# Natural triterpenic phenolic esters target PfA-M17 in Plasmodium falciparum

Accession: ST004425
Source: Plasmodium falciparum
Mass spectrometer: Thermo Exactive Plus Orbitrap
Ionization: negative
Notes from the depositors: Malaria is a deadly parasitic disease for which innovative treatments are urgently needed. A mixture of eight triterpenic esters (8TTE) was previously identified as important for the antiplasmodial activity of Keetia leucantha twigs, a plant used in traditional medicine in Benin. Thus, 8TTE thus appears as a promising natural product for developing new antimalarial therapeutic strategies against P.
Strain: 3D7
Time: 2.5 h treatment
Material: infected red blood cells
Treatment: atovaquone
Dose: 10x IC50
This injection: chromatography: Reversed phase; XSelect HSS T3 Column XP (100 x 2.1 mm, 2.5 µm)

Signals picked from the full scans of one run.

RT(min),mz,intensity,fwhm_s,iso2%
7.70,197.807,1.8e6,4,-
7.70,195.810,1.3e6,7,-
7.71,92.927,8.9e5,6,-
7.71,141.016,8.2e5,2,-
7.71,103.040,4.3e5,4,-
7.72,194.945,1.1e6,3,-
7.72,146.982,7.5e5,2,-
7.73,125.000,4.1e6,3,-
7.73,197.807,3.0e6,2,47
7.73,195.810,2.4e6,2,-
7.73,113.035,1.7e6,5,-
7.73,128.034,7.0e5,3,-
7.74,90.027,4.1e6,3,-
7.74,179.055,1.4e6,3,-
7.74,119.034,1.0e6,35,-
7.74,187.041,3.7e5,3,-
7.75,171.027,3.0e6,4,-
7.75,146.982,2.6e6,3,40
7.75,201.037,1.9e6,3,-
7.75,187.000,1.7e6,4,-
7.75,194.945,1.1e6,18,-
7.76,126.998,1.2e6,2,-
7.76,259.021,6.0e5,9,-
7.77,155.001,1.9e6,18,-
7.77,103.040,1.5e6,3,-
7.77,94.980,7.3e5,4,-
7.78,164.011,2.4e6,2,-
7.78,132.946,2.0e6,13,-
7.79,129.038,3.3e6,3,-
7.79,134.894,1.1e6,12,-
7.80,122.975,4.0e5,12,-
7.81,164.011,4.3e6,4,34
7.81,126.019,2.1e6,4,13
7.82,144.029,3.6e6,5,1
7.82,257.077,4.4e5,3,-
7.83,226.011,1.2e6,5,-
7.83,185.993,9.3e5,5,32
7.83,210.037,7.2e5,5,-
7.83,300.047,5.7e5,4,-
7.84,128.037,9.6e5,4,-
